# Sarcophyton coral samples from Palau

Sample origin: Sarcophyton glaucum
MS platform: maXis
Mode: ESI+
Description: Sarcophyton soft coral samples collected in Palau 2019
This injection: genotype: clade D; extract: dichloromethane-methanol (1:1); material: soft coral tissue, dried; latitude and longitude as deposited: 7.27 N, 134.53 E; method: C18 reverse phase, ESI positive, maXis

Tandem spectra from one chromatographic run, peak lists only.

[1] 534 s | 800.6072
mass/charge,Relative
86.0631,1
104.0761,19
105.0799,1
132.0749,8
133.0775,1
161.1098,1
178.0859,2
184.0525,2
333.2320,2
334.2361,1
472.3600,1
544.3610,1
800.6072,100

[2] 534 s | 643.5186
mass/charge,Relative
245.2112,4
256.2496,3
262.2386,63
263.2419,13
280.2506,22
281.2548,5
334.3013,4
339.1843,3
341.1988,4
500.4796,98
501.4830,36
502.4863,7
518.4907,100
519.4943,39
520.4992,9
625.5074,5
640.5159,5
641.4211,5

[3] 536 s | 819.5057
mass/charge,Relative
104.0764,16
132.0752,6
184.0521,27
185.0566,2
517.2747,17
518.2809,4
543.2891,7
544.2978,3
591.4968,3
763.5154,9
764.5156,3
798.5919,30
799.5954,22
800.5909,5
816.6017,72
817.5012,3
817.6035,48
819.5057,100

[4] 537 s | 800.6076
mass/charge,Relative
104.0761,15
105.0795,1
132.0750,7
178.0858,1
184.0526,2
472.3593,1
544.3630,1
800.6075,100

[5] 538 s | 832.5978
mass/charge,Relative
104.0762,20
132.0748,15
184.0525,16
472.3600,4
544.3795,5
624.4493,6
664.4800,9
665.4833,6
704.5077,5
705.5179,5
746.5225,12
747.5262,7
786.5554,100
787.5586,53
788.5626,15
814.5888,11
815.5903,7
832.5989,68

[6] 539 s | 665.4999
mass/charge,Relative
84.9943,4
129.9759,19
147.9884,90
166.0000,3
175.0899,5
301.2041,5
349.2627,5
538.5172,13
539.5233,6
540.4726,86
541.4754,36
542.4810,7
558.4849,100
559.4865,39
560.4916,8
662.4631,5
663.4563,9
665.4995,98

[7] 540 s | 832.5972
mass/charge,Relative
104.0762,30
132.0753,27
184.0525,22
472.3593,8
544.3831,9
624.4474,9
664.4803,18
665.4892,15
705.5181,14
746.5237,59
747.5286,27
748.5267,8
786.5551,89
787.5600,46
788.5623,14
814.5876,17
815.5908,13
832.5967,100

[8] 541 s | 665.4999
mass/charge,Relative
101.9406,4
129.9759,15
147.9885,92
149.0705,4
285.2095,4
327.2209,5
339.1852,4
538.5172,16
539.5203,5
540.4727,91
541.4769,37
542.4796,8
558.4254,4
558.4849,97
559.4880,43
560.4926,7
663.4438,8
665.5015,100

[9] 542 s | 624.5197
mass/charge,Relative
84.9946,6
144.0766,3
163.1249,3
165.1409,5
189.1435,2
207.1558,5
262.2382,4
309.1959,2
325.2036,5
393.9627,3
455.9835,3
475.9888,2
477.9855,5
540.0035,12
558.0165,3
622.0292,100
622.5045,24
624.5198,51

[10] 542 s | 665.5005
mass/charge,Relative
129.9755,14
133.0743,4
147.9885,82
175.0902,5
300.2781,4
327.2187,7
500.4805,4
538.5194,12
539.5227,4
540.4731,80
541.4766,35
542.4777,6
558.4843,87
559.4883,35
560.4952,6
662.4708,6
663.4568,11
665.5008,100

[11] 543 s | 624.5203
mass/charge,Relative
84.9944,7
109.0709,3
144.0771,3
163.1250,3
165.1411,6
189.1431,4
207.1555,8
262.2391,3
309.1953,4
325.2016,3
393.9646,3
475.9901,3
477.9849,4
540.0049,11
558.0151,4
622.0294,100
622.5034,14
624.5201,63

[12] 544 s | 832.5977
mass/charge,Relative
104.0762,22
132.0753,28
184.0520,15
472.3601,9
544.3843,10
624.4484,14
664.4795,29
665.4871,18
705.5159,14
706.5109,8
746.5240,100
747.5247,46
748.5292,13
786.5579,23
787.5566,13
814.5897,15
815.5903,10
832.5979,85

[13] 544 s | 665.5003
mass/charge,Relative
84.9945,4
109.0708,5
129.9758,14
147.9887,93
175.0908,7
327.2182,5
359.2127,7
500.4808,6
538.5165,15
540.4738,85
541.4762,39
542.4857,6
558.4844,100
559.4871,42
560.4896,7
662.4576,7
663.4583,15
665.4996,100

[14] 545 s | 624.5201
mass/charge,Relative
84.9949,6
95.0534,3
109.0710,3
144.0766,3
163.1251,3
165.1408,9
189.1432,4
207.1557,10
309.1944,3
393.9654,3
455.9830,3
475.9900,3
477.9857,6
540.0047,13
558.0164,4
622.0292,100
622.5031,9
624.5201,73

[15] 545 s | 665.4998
mass/charge,Relative
115.0582,7
129.9757,14
147.9885,97
175.0902,11
285.2071,10
301.2050,6
311.2871,6
327.2176,11
359.2110,8
538.5173,14
540.4735,90
541.4765,40
558.4850,100
559.4870,32
560.4926,7
662.4597,10
663.4639,12
665.5008,96

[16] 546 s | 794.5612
mass/charge,Relative
86.0624,2
104.0761,32
105.0795,2
132.0757,18
178.0850,3
184.0525,22
428.3669,3
466.3141,2
493.2727,3
494.2747,1
543.2951,1
544.3590,2
562.3751,1
790.5872,1
791.5804,3
792.5439,2
792.6010,2
794.5614,100

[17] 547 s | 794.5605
mass/charge,Relative
104.0760,36
105.0779,1
132.0757,12
133.0769,1
178.0868,3
184.0527,24
185.0565,1
309.2306,1
428.3702,1
472.3620,1
493.2748,9
494.2786,2
543.2944,4
544.2935,1
544.3590,2
791.5845,2
792.6000,2
794.5599,100

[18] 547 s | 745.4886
mass/charge,Relative
84.9942,2
145.0764,1
184.0522,31
185.0556,2
309.2307,1
359.2477,1
369.2934,1
428.3690,18
429.3712,5
491.2558,2
493.2747,17
494.2771,5
495.2874,4
714.5514,3
715.5651,1
742.5459,1
743.5367,2
745.4895,100

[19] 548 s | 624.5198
mass/charge,Relative
84.9941,6
95.0531,3
109.0712,2
144.0763,2
165.1406,7
189.1432,4
207.1553,8
257.2325,2
309.1953,3
393.9633,3
455.9806,2
475.9904,2
477.9853,5
540.0036,12
558.0157,4
622.0287,100
622.5038,3
624.5200,65

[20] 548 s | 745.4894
mass/charge,Relative
104.0768,1
184.0522,13
185.0553,1
309.2316,1
359.2483,1
428.3682,6
429.3727,2
469.2666,1
471.2932,1
491.2582,1
493.2751,20
494.2780,7
495.2838,2
714.5569,1
742.5031,1
743.5101,1
743.5784,1
745.4891,100

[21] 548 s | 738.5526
mass/charge,Relative
184.0525,25
243.1950,39
260.2221,100
261.2250,22
278.2348,25
280.2506,65
281.2548,15
309.2305,18
376.3125,32
394.3235,17
494.4672,14
510.4655,15
522.4638,25
540.4752,31
541.4791,13
558.4865,44
559.4903,20
679.4705,14

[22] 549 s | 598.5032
mass/charge,Relative
84.9948,19
119.0573,4
144.0755,4
163.1252,6
181.1382,6
239.2232,4
257.2321,4
283.1792,23
284.1812,6
339.1822,25
340.1871,6
341.1984,15
342.2022,6
343.1841,5
343.2097,4
595.4330,80
596.4374,47
598.5033,100

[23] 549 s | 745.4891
mass/charge,Relative
184.0522,20
185.0553,2
309.2322,2
359.2498,1
428.3683,7
429.3640,1
469.2730,2
471.2917,1
491.2536,1
493.2748,22
494.2770,5
495.2843,2
500.4802,1
518.4921,1
742.5056,1
743.4980,1
743.5701,1
745.4888,100

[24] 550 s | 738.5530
mass/charge,Relative
123.0891,17
184.0519,62
243.1944,29
260.2225,100
261.2248,21
278.2354,25
280.2509,51
281.2548,21
309.2314,22
361.2642,16
376.3140,34
394.3234,21
510.4649,22
522.4628,25
540.4740,30
558.4861,28
679.4695,43
738.5431,33

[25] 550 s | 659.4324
mass/charge,Relative
285.1673,19
327.2183,11
339.1824,22
341.1978,74
342.2028,23
343.2148,21
353.1641,18
355.1789,49
356.1826,18
357.1920,26
371.1735,16
401.2229,50
518.4899,15
597.4407,12
656.4631,18
656.5546,26
657.4651,100
659.4388,58

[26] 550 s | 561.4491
mass/charge,Relative
95.0524,24
109.0713,30
119.0578,22
121.0724,38
123.0891,20
135.0909,25
161.1091,25
219.0826,27
309.2309,70
311.2422,23
313.2627,60
433.3246,21
475.3371,33
489.3497,51
501.3544,60
502.3540,26
559.3950,100
559.5223,30

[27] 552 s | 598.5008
mass/charge,Relative
84.9942,21
119.0572,5
135.0905,6
144.0761,5
147.0931,6
173.1105,5
181.1370,6
283.1791,17
339.1832,18
340.1874,6
341.1984,27
342.2028,8
343.2113,6
465.2942,7
466.2957,5
595.4333,52
596.4357,28
598.5043,100

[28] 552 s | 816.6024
mass/charge,Relative
104.0766,19
132.0753,9
178.0845,2
184.0522,20
185.0575,2
472.3573,2
499.3401,6
500.3324,2
591.4889,2
745.4875,3
763.5162,2
798.5937,28
799.5933,15
800.5977,5
813.5582,3
814.5335,2
814.6195,7
816.6028,100

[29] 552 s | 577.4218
mass/charge,Relative
93.0373,6
107.0548,17
119.0571,5
121.0727,5
133.0751,8
145.0776,8
147.0927,7
159.0928,9
171.0941,6
173.1103,6
211.1296,5
267.1980,5
289.1647,20
325.2037,100
326.2079,23
545.3806,5
575.4075,75
577.4205,65

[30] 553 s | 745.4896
mass/charge,Relative
104.0761,1
184.0524,19
185.0549,1
239.2222,1
313.2628,2
314.2672,1
428.3706,3
429.3728,1
489.2430,8
490.2496,2
491.2523,1
493.2782,2
497.3060,15
498.3098,5
742.5449,1
743.5048,1
743.5935,1
745.4890,100

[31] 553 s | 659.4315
mass/charge,Relative
280.2529,4
323.1899,4
327.2178,7
339.1819,5
341.1995,9
342.2021,4
343.2145,4
355.1786,100
356.1831,28
357.1919,11
371.1734,5
500.4796,12
518.4912,14
519.4984,6
656.4677,6
656.5505,15
657.4551,30
657.5461,7

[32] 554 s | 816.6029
mass/charge,Relative
86.0631,2
104.0758,17
132.0750,6
133.0776,2
184.0524,21
462.1629,3
499.3355,6
500.3434,2
591.4927,3
745.4884,16
746.4902,5
750.5475,3
798.5919,25
799.5950,14
800.5923,4
813.5488,3
814.6244,9
816.6018,100

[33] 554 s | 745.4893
mass/charge,Relative
95.0540,1
184.0524,8
185.0203,1
185.0557,1
239.2193,1
243.0692,1
305.2009,1
313.2615,3
428.3688,2
469.1172,1
475.3217,1
489.2437,8
490.2463,2
497.3059,18
498.3089,5
499.3143,1
743.5117,1
745.4896,100

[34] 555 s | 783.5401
mass/charge,Relative
133.0743,8
147.0925,6
184.0525,93
185.0553,4
213.1455,10
231.1591,14
257.2327,4
305.1989,27
306.2031,6
309.2284,4
313.2625,100
314.2673,21
543.4384,9
544.4474,3
612.5159,3
766.5727,6
781.5339,7
783.5347,5

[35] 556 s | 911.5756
mass/charge,Relative
313.2628,1
314.2639,1
655.3306,3
656.3336,1
659.3631,7
660.3674,2
749.5209,1
750.5277,1
911.5756,100

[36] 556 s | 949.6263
mass/charge,Relative
145.0244,1
163.0373,3
217.1771,2
235.1885,3
239.2215,2
309.2314,22
310.2352,4
313.2625,100
314.2664,22
315.2695,3
547.4703,16
548.4757,7
549.4747,1
947.6653,2

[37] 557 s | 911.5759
mass/charge,Relative
184.0540,1
313.2628,2
314.2685,1
339.1798,1
341.1960,1
343.1754,1
579.2625,1
595.4296,1
597.4435,1
639.2833,1
655.3325,3
656.3330,1
659.3639,8
660.3602,2
749.5233,1
750.5183,1
909.6140,1
911.5754,100

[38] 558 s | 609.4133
mass/charge,Relative
84.9944,63
95.0537,7
97.0689,7
109.0707,5
121.0731,5
135.0901,4
144.0765,13
177.1422,22
195.1546,31
239.2209,14
257.2322,17
275.2443,5
297.1940,100
298.1978,12
353.1630,8
355.1794,12
356.2717,9
609.4128,65

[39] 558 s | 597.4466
mass/charge,Relative
84.9944,6
107.0549,5
145.0766,3
147.0921,2
159.0931,2
171.0958,3
283.1769,8
285.1321,3
323.1862,2
339.1837,51
340.1873,13
341.1989,100
342.2021,21
343.2095,6
451.2763,4
594.4190,8
595.4321,65
597.4470,87

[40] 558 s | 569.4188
mass/charge,Relative
107.0557,23
119.0572,22
121.0363,21
135.0533,19
145.0752,29
149.0719,21
157.0769,22
163.0882,22
171.0938,23
175.0907,31
197.1116,26
203.0882,36
203.1242,19
219.0814,24
267.1589,21
313.1674,28
567.4048,44
569.4166,100

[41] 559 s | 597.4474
mass/charge,Relative
84.9941,10
107.0555,10
121.0725,4
159.0930,4
283.1780,11
308.2002,5
315.1819,4
339.1831,78
340.1867,20
341.1989,76
342.2028,18
343.1783,4
343.2117,9
381.2277,4
451.2758,7
594.4194,8
595.4319,97
597.4478,100

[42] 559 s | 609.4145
mass/charge,Relative
84.9945,64
95.0531,6
97.0688,7
121.0724,6
144.0765,13
177.1423,24
195.1545,27
239.2207,14
257.2330,13
297.1941,100
298.1981,12
353.1633,6
355.1790,6
356.2706,9
357.1953,9
606.4075,6
607.4105,6
609.4146,30

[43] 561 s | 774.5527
mass/charge,Relative
184.0521,1
346.2629,2
494.3032,1
612.4981,2
613.5001,1
771.5071,1
772.5105,1
774.5525,100

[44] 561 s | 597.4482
mass/charge,Relative
84.9939,2
215.1228,4
257.1365,7
283.1801,3
308.2000,7
309.2058,4
339.1831,14
340.1877,3
341.1991,50
342.2022,11
343.2125,6
381.2328,6
509.3575,5
523.3730,5
537.3894,5
551.4058,5
595.4348,37
597.4484,100

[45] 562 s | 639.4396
mass/charge,Relative
262.2391,64
280.2506,19
323.1872,44
324.1923,8
339.1833,55
340.1857,10
341.2000,20
353.2008,47
354.2056,23
355.1844,9
357.1953,18
500.4794,100
501.4842,11
518.4901,96
519.4923,10
636.5205,9
637.4401,14
639.4432,38

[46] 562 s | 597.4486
mass/charge,Relative
84.9948,2
107.0556,1
215.1239,1
257.1365,2
283.1772,1
308.2011,1
309.2064,1
339.1837,3
340.1875,1
341.1992,20
342.2033,5
343.2123,1
381.2331,2
495.3409,1
509.3578,2
594.4227,1
595.4377,10
597.4485,100

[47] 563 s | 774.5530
mass/charge,Relative
184.0526,5
185.0561,1
187.1287,1
346.2607,2
428.3688,1
494.3037,1
522.2986,1
612.4954,2
613.4916,1
771.5603,3
772.5146,2
772.5621,2
774.5528,100

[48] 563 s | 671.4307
mass/charge,Relative
175.0508,5
275.1117,10
283.1535,11
311.1864,14
327.1828,28
328.1847,7
341.1995,100
342.2044,26
355.1783,7
357.1942,6
369.1970,10
370.2033,52
371.2098,32
372.2130,6
387.2052,5
668.5829,15
669.4725,11
669.5887,9

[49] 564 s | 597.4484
mass/charge,Relative
84.9947,2
107.0560,1
283.1799,1
287.1497,1
308.2002,1
309.2058,1
339.1838,5
340.1872,1
341.1993,15
342.2030,4
343.2113,2
381.2309,1
481.3282,1
495.3401,3
496.3425,1
594.4229,1
595.4380,13
597.4483,100

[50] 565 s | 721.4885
mass/charge,Relative
104.0764,2
132.0736,1
184.0521,16
185.0548,3
186.0580,2
211.1873,1
285.2305,2
309.2281,1
469.2746,16
470.2758,4
493.2748,8
494.2764,2
497.3016,1
718.4829,1
718.5184,2
718.5633,3
719.5043,3
721.4882,100

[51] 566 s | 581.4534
mass/charge,Relative
81.0353,2
107.0534,3
119.0565,2
121.0729,2
135.0900,2
147.0916,2
149.0715,2
159.0936,4
293.1970,11
295.2118,8
309.2091,3
325.1665,5
325.2035,5
327.1833,4
578.4248,14
578.5814,2
579.4373,65
581.4520,100

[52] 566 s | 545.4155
mass/charge,Relative
173.1105,2
201.0692,16
202.0722,2
403.3109,3
429.3281,2
433.3297,2
443.3073,2
443.3428,4
444.3463,2
445.3210,2
455.3469,3
483.3445,17
484.3455,5
487.3800,2
497.3885,2
525.3872,2
543.4010,67
545.4152,100

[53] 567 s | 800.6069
mass/charge,Relative
86.0626,1
104.0761,19
105.0792,1
132.0751,9
133.0776,1
178.0856,2
184.0524,10
185.0557,1
472.3571,1
544.3615,1
797.5222,1
797.6259,1
798.5292,1
800.6069,100

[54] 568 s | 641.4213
mass/charge,Relative
262.2384,58
263.2411,9
280.2509,21
323.1873,49
324.1913,12
339.1833,47
340.1891,12
341.1990,22
353.2028,7
355.1786,11
357.1943,15
500.4790,99
501.4824,24
518.4908,100
519.4927,26
638.5370,13
639.4551,20
639.5391,6

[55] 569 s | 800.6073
mass/charge,Relative
86.0632,1
104.0761,21
105.0796,1
132.0749,9
133.0775,1
178.0871,2
184.0525,13
185.0563,1
472.3621,1
544.3615,1
797.6264,1
800.6077,100

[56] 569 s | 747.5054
mass/charge,Relative
109.0709,1
184.0525,21
185.0567,2
311.2439,1
359.2513,1
428.3664,2
429.3692,1
473.3065,1
493.2741,7
494.2809,2
495.2902,13
496.2928,5
497.3048,1
744.5281,1
744.5836,2
745.5117,2
745.5988,2
747.5038,100

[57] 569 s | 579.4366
mass/charge,Relative
105.0397,1
107.0552,2
119.0555,1
121.0739,1
133.0735,1
135.0903,2
147.0907,1
149.1078,2
159.0934,2
291.1811,2
293.1961,25
294.2004,5
295.2102,2
309.2072,2
325.2031,1
576.4127,3
577.4216,25
579.4365,100

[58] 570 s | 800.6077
mass/charge,Relative
86.0628,1
104.0762,18
105.0796,1
132.0748,7
133.0782,1
178.0855,2
184.0525,15
185.0562,2
472.3581,1
544.3607,1
797.6328,1
800.6072,100

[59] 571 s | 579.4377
mass/charge,Relative
107.0549,3
121.0737,2
133.0740,3
147.0921,4
149.1081,2
159.0916,2
185.1112,2
199.1276,2
291.1829,2
293.1959,27
294.2022,5
295.2114,3
313.2632,3
323.1886,4
325.2030,4
576.4168,4
577.4215,52
579.4373,100

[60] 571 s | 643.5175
mass/charge,Relative
262.2383,65
263.2423,15
280.2507,25
323.1862,11
339.1837,12
341.1980,18
354.2036,9
355.1781,8
355.2152,13
357.1955,17
500.4794,100
501.4829,38
502.4914,18
518.4908,94
519.4946,34
520.5016,16
640.4473,17
641.4535,64

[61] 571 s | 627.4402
mass/charge,Relative
107.0558,6
159.0926,4
311.1879,7
325.2039,23
326.2065,5
327.2191,6
341.1998,30
342.2025,7
355.1795,7
355.2171,4
356.1837,5
357.1936,8
371.1781,4
624.0320,8
624.5187,22
625.4338,22
625.5205,12
627.4404,100

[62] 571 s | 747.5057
mass/charge,Relative
124.9704,1
184.0523,62
185.0549,7
186.0572,2
313.2623,2
359.2501,3
377.2345,2
428.3682,7
491.2540,3
493.2747,2
495.2885,4
497.3071,10
498.3073,4
744.5186,4
744.5854,5
745.5128,5
745.5809,5
747.5046,100

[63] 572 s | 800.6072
mass/charge,Relative
86.0632,1
104.0762,20
105.0795,1
132.0749,9
178.0854,2
184.0526,17
185.0553,3
472.3594,1
544.3613,1
797.5356,1
797.6254,1
798.5477,1
798.6329,1
800.6072,100

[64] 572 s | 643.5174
mass/charge,Relative
262.2385,69
263.2423,14
280.2501,28
323.1884,8
337.1652,11
339.1830,17
341.1996,17
355.1812,17
355.2169,8
357.1953,13
500.4797,89
501.4845,35
502.4919,17
518.4901,100
519.4940,35
520.5017,15
640.4631,22
641.4655,62

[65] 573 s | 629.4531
mass/charge,Relative
107.0550,17
119.0565,5
121.0731,4
133.0733,4
147.0918,7
159.0937,7
171.0947,5
173.1104,4
267.1962,6
325.2037,100
326.2069,24
327.2185,14
341.1998,19
342.2031,5
626.4422,6
626.5193,7
627.4405,50
629.4555,69

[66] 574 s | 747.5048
mass/charge,Relative
184.0524,5
185.0564,1
239.2214,1
313.2624,2
314.2659,1
428.3670,1
475.3222,1
491.2590,7
492.2613,2
493.2688,1
497.3058,17
498.3081,5
499.3127,1
744.5808,1
747.5050,100

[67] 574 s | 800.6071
mass/charge,Relative
104.0762,16
105.0794,1
132.0751,7
133.0786,1
178.0860,1
184.0527,16
185.0555,2
472.3591,1
544.3651,1
747.5107,1
797.6271,1
798.5669,1
798.6241,1
800.6074,100

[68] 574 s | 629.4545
mass/charge,Relative
107.0550,19
121.0717,8
147.0926,7
159.0930,12
173.1109,7
287.1117,13
325.2028,90
326.2061,20
327.2159,17
341.1988,44
342.2017,12
357.1937,7
371.1741,8
373.2258,10
626.4424,19
626.5170,23
627.4420,95
629.4627,100

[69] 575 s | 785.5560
mass/charge,Relative
121.0729,3
135.0906,6
147.0917,2
149.1080,5
184.0524,8
205.1757,3
215.1615,11
216.1646,2
233.1736,15
234.1759,3
239.2213,4
307.2148,23
308.2188,6
313.2628,100
314.2658,23
315.2705,3
545.4552,8
546.4578,4

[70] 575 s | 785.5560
mass/charge,Relative
95.0533,3
135.0896,7
149.1077,5
184.0522,18
205.1754,3
215.1615,12
216.1637,3
233.1731,16
239.2212,4
307.2160,25
308.2174,5
313.2624,100
314.2661,24
315.2698,2
359.2511,2
545.4553,9
546.4555,4
783.5481,2

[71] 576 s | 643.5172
mass/charge,Relative
262.2384,60
263.2420,11
280.2500,33
323.1870,14
339.1820,57
340.1866,17
341.1976,19
355.1776,16
356.1848,15
500.4796,97
501.4821,33
502.4917,20
518.4895,100
519.4941,44
520.5047,21
640.4711,13
641.4235,43
641.4674,46

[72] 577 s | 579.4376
mass/charge,Relative
95.0543,5
107.0551,16
119.0578,6
133.0740,10
145.0751,5
147.0924,7
157.0767,4
159.0931,8
173.1104,6
197.1134,5
211.1283,4
267.1967,6
293.1956,14
325.2035,94
326.2062,24
576.4170,4
577.4221,33
579.4370,100

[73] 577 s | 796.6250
mass/charge,Relative
86.0628,1
104.0763,17
124.9709,1
132.0750,7
178.0858,2
184.0521,100
185.0558,6
186.0571,1
472.3579,1
794.5906,1
796.6244,8

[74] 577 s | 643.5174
mass/charge,Relative
262.2385,64
263.2408,14
264.2538,13
280.2500,34
323.1878,13
339.1835,32
341.1980,17
355.1803,12
356.1861,13
357.1936,12
500.4792,100
501.4841,35
502.4938,22
518.4904,98
519.4924,31
520.5026,21
640.4660,14
641.4694,53
